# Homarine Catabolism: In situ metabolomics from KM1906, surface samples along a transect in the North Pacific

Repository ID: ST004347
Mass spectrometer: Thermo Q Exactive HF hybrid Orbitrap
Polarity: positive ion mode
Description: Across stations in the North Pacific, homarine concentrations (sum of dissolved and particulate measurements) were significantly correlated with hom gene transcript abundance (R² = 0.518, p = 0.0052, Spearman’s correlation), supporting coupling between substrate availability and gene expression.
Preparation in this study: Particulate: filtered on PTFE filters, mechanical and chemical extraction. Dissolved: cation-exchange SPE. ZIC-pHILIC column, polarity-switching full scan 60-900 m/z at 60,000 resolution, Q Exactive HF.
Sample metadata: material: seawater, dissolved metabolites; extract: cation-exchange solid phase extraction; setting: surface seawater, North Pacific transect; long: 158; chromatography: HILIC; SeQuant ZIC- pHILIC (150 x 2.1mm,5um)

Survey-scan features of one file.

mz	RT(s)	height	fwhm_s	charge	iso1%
238.888	879	1.5e4	15	-	-
338.886	880	2.3e4	7	-	-
270.885	880	1.9e4	10	-	-
136.076	880	1.7e4	49	-	-
396.395	880	1.5e4	22	-	-
300.928	880	4.1e4	28	-	-
169.086	880	1.9e4	34	-	-
314.147	880	1.6e4	115	-	-
157.122	880	1.5e4	16	-	-
360.867	880	1.5e4	7	-	-
442.860	880	1.5e4	12	-	-
313.996	881	3.9e4	35	-	-
295.973	881	2.1e4	46	-	-
249.185	881	1.8e4	106	-	-
124.041	882	2.0e4	12	-	-
471.936	884	1.5e4	31	-	-
105.043	885	3.9e4	43	-	-
227.437	885	1.6e4	9	-	-
298.902	886	2.1e4	44	-	-
280.900	886	2.0e4	88	-	-
357.098	886	1.8e4	28	-	-
294.973	886	1.8e4	28	-	-
477.869	886	1.7e4	67	-	-
369.135	886	1.6e4	22	-	-
456.883	887	3.3e4	159	-	-
379.902	887	1.5e4	32	-	-
275.928	888	2.5e4	34	-	-
130.065	888	2.0e4	100	-	-
115.051	888	1.8e4	87	-	-
315.301	888	1.6e4	18	-	-
261.121	889	2.3e4	39	-	-
109.076	889	1.7e4	45	-	-
174.113	889	1.6e4	40	-	-
470.938	889	1.6e4	15	-	-
129.957	889	1.5e4	50	-	-
435.951	891	2.3e4	156	-	-
547.916	891	1.7e4	120	-	-
356.280	891	1.7e4	11	-	-
380.895	891	1.7e4	25	-	-
682.798	891	1.6e4	11	-	-
